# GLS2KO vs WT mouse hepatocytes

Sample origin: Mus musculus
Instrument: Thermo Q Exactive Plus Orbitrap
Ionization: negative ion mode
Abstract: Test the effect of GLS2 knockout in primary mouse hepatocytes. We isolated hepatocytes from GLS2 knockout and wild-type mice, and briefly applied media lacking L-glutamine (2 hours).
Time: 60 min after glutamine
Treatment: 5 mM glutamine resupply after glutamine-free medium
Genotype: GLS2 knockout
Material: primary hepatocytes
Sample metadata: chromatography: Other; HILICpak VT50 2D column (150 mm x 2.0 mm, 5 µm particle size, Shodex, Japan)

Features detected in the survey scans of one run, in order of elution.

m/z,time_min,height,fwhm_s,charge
92.940,6.79,4.6e4,14,-
99.050,6.79,4.6e4,17,-
614.560,6.79,4.4e4,29,-
734.472,6.80,1.1e5,30,-
590.571,6.80,8.8e4,31,-
126.925,6.80,8.2e4,3,-
126.885,6.81,1.3e5,9,-
648.531,6.81,1.2e5,29,-
566.585,6.81,6.0e4,31,-
126.214,6.81,5.4e4,16,-
290.776,6.83,2.3e5,29,-
105.019,6.83,1.7e5,19,-
126.925,6.83,8.4e4,4,-
74.025,6.83,8.2e4,9,-
92.916,6.83,5.9e4,8,-
94.912,6.83,3.9e4,7,-
126.885,6.84,8.6e4,4,-
588.574,6.84,6.6e4,28,-
767.447,6.84,4.3e4,26,-
117.020,6.86,2.8e5,26,-
190.059,6.86,8.0e4,39,-
218.104,6.86,7.2e4,19,-
732.474,6.86,4.1e4,26,-
135.030,6.87,9.8e4,16,-
196.843,6.87,6.2e4,33,-
131.035,6.87,4.4e4,29,-
223.086,6.87,4.2e4,9,-
198.840,6.87,4.2e4,36,-
126.925,6.89,9.5e4,9,-
126.952,6.89,7.7e4,20,-
119.035,6.92,2.6e5,27,-
112.863,6.92,2.3e5,3,-
160.916,6.92,2.2e5,25,-
98.967,6.92,2.1e5,16,-
162.913,6.92,1.5e5,24,-
146.033,6.92,1.0e5,18,-
156.067,6.92,8.9e4,27,-
186.861,6.92,7.0e4,39,-
186.078,6.92,6.2e4,23,-
98.849,6.92,5.9e4,4,-
